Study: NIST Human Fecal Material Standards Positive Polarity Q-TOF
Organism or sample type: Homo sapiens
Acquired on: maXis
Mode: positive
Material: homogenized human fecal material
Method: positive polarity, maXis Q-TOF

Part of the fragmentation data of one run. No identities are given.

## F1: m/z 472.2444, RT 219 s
180.1025,"100"
345.1818,"16"
347.1606,"11"
181.1057,"11"
303.1721,"9"
470.2669,"7"
168.1029,"6"
168.0660,"5"
346.1853,"4"
124.0751,"3"
304.1755,"3"
348.1627,"3"
166.0863,"2"
126.0915,"2"

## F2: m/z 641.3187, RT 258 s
516.2341,"100"
301.1560,"55"
180.1027,"53"
429.1667,"47"
431.1817,"39"
517.2378,"31"
303.1716,"19"
430.1707,"14"
303.1356,"12"
302.1584,"11"
329.1499,"10"
347.1602,"10"
432.1849,"9"
223.1092,"8"
518.2403,"7"
413.1722,"7"
433.1922,"7"
224.0932,"7"
328.1414,"6"
401.1696,"6"
641.3204,"5"
181.1053,"5"
206.0810,"4"
287.1401,"4"
126.0925,"4"
414.1769,"4"
257.1294,"3"
289.1599,"3"
385.1728,"3"
209.1290,"3"
371.1592,"3"
434.2010,"3"
400.2226,"3"
304.1741,"3"
498.2215,"3"
639.3111,"3"

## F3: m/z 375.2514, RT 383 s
375.2513,"100"
120.0805,"17"
113.0603,"16"
373.2327,"13"
119.0866,"7"
149.0957,"7"
360.3291,"7"
159.1160,"6"
117.0700,"5"

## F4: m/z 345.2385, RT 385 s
345.2386,"100"
343.2214,"45"
121.1002,"8"
109.1003,"6"
82.0714,"5"

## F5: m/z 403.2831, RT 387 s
403.2850,"100"
151.0764,"17"
401.2668,"13"
401.3199,"8"
400.3146,"7"
121.0648,"5"
345.2394,"5"
123.0819,"4"

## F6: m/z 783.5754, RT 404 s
403.2827,"100"
404.2863,"26"
401.2672,"22"
402.2704,"6"
405.2919,"5"

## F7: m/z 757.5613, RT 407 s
403.2824,"100"
377.2671,"95"
401.2674,"32"
404.2862,"28"
378.2704,"22"
402.2702,"7"
405.2946,"7"
379.2782,"4"
125.0206,"3"

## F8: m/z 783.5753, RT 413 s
403.2825,"100"
404.2863,"27"
401.2674,"12"
405.2921,"5"
402.2700,"3"

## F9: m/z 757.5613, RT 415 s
403.2828,"100"
377.2675,"41"
404.2863,"22"
401.2663,"12"
378.2713,"10"
379.2818,"5"
405.2916,"4"
402.2700,"3"
381.2981,"2"

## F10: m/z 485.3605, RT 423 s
485.3620,"100"
483.3447,"23"
483.3742,"15"
482.3700,"5"
227.1049,"3"
467.3490,"2"
327.2257,"2"
449.3378,"2"
265.1806,"2"
209.0816,"1"
483.2323,"1"
228.1031,"1"
123.0413,"1"
162.0190,"1"
482.4193,"1"
203.0691,"1"
237.1121,"1"
137.0593,"1"
223.0962,"1"
465.3629,"1"
195.0979,"1"
237.1433,"1"
415.2798,"1"
359.1664,"1"

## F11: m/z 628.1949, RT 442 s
355.0703,"100"
223.0646,"58"
299.0631,"57"
285.0099,"38"
356.0718,"36"
225.0444,"28"
359.0286,"26"
357.0695,"21"
300.0632,"17"
371.1023,"16"
281.0518,"15"
266.9993,"13"
224.0657,"12"
286.0104,"10"
73.0457,"10"
297.0825,"9"
341.0179,"8"
149.0457,"7"
372.1022,"7"
287.0086,"7"
301.0588,"7"
429.0889,"7"
167.0565,"7"
360.0285,"6"
373.0945,"6"
361.0249,"6"
226.0446,"5"
207.0324,"5"
91.0574,"4"
303.0203,"4"
147.0658,"4"
430.0902,"3"
227.0411,"3"
282.0502,"3"
625.4421,"3"
358.0649,"3"

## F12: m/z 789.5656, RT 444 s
789.5654,"100"
358.2823,"4"
787.5517,"4"
357.2799,"3"
397.2716,"3"
415.2826,"2"
359.2845,"2"
398.2766,"1"
416.2840,"1"

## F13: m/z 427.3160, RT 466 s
427.3177,"100"
158.9657,"58"
90.9755,"36"
226.9527,"30"
123.0427,"14"
425.3568,"11"
181.0840,"9"
425.2159,"8"
184.8880,"8"
295.1505,"7"
307.1570,"6"
197.0823,"6"
237.1128,"6"

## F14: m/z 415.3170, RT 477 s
415.3165,"100"
345.2411,"30"
413.3149,"10"
346.2427,"5"
149.0262,"4"

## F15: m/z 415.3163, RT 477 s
415.3170,"100"
345.2402,"31"
413.3120,"11"
346.2442,"10"

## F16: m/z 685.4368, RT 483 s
685.4365,"100"
345.2409,"1"
226.9554,"1"
683.6037,"1"
683.5153,"1"
683.4732,"1"
682.7788,"1"
216.9217,"1"
415.3151,"1"
90.9764,"1"
310.9317,"1"
683.7772,"1"
343.2224,"1"
153.0508,"1"
351.1774,"1"

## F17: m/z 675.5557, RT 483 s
357.2790,"100"
358.2831,"23"
200.9528,"15"
265.2545,"9"
339.2693,"9"
283.2633,"8"
311.2746,"7"
321.2597,"6"
247.2436,"6"
247.1703,"6"
469.3267,"5"
261.1848,"5"
340.2720,"5"
149.1336,"5"
215.1775,"4"
221.1553,"4"
336.9300,"4"
195.1377,"4"
163.1490,"3"
175.1493,"3"
275.2014,"3"
359.2857,"3"
229.1965,"3"
263.1992,"3"
121.1005,"3"
226.9503,"3"
135.1163,"3"
673.5169,"3"
284.2695,"3"
189.1659,"3"
243.2122,"2"
207.1400,"2"
109.1004,"2"
266.2575,"2"
235.1698,"2"
147.1163,"2"

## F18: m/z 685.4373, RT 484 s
685.4360,"100"
345.2379,"2"
415.3171,"1"
226.9538,"1"
683.5528,"1"
683.4498,"1"
683.6053,"1"

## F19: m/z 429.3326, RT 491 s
429.3304,"100"
90.9762,"28"
158.9648,"19"
226.9538,"14"
165.0925,"5"
163.1151,"3"
209.0791,"3"
177.0907,"2"
166.0972,"2"
155.0692,"2"

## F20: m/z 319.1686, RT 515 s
319.1685,"100"
184.8895,"17"
213.1153,"12"
278.1337,"7"
214.1169,"5"
237.1129,"4"
212.1064,"4"
277.1416,"4"

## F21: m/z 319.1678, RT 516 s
319.1666,"100"
213.1148,"18"
184.8879,"15"

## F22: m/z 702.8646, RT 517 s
226.9525,"100"
158.9644,"21"
362.9264,"15"
430.9145,"7"
90.9760,"5"
227.9555,"5"
294.9393,"4"
